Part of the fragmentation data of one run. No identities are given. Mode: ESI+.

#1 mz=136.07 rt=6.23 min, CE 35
strong (>30%): 88.98 89.97
medium (5-30%): 118.02 119.02

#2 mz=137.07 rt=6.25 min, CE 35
strong (>30%): 90.00
medium (5-30%): 120.00
weak (<5%): 91.04 119.03

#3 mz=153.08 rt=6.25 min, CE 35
strong (>30%): 135.00
medium (5-30%): 105.99

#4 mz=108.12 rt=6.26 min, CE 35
strong (>30%): 90.04 91.02
medium (5-30%): 61.96 63.01
weak (<5%): 60.90

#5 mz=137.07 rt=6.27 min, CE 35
strong (>30%): 90.01
medium (5-30%): 89.00 91.04 118.99 120.08

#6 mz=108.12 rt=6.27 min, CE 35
strong (>30%): 90.02 91.07
medium (5-30%): 62.01 63.06

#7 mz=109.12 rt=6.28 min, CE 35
strong (>30%): 61.88 62.99 81.02
medium (5-30%): 67.04 90.98

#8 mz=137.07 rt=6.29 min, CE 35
strong (>30%): 89.96
medium (5-30%): 89.02 91.03 119.04 120.12

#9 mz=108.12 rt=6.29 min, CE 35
strong (>30%): 90.02 90.99
medium (5-30%): 62.05 62.99
weak (<5%): 60.92

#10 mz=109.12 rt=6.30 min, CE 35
strong (>30%): 61.99 63.02 80.99 91.01
medium (5-30%): 67.04
weak (<5%): 91.92

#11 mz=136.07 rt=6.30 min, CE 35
strong (>30%): 88.97 90.00
medium (5-30%): 117.92 118.99

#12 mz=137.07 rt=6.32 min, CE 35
strong (>30%): 89.96
medium (5-30%): 89.00 119.05 120.01
weak (<5%): 91.10

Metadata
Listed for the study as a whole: Medicago truncatula, blank sample
MS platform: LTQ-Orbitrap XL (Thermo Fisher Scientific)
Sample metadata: cultivar: Jemalong A17; tissue: shoot; treatment: 13C-labeled
Project: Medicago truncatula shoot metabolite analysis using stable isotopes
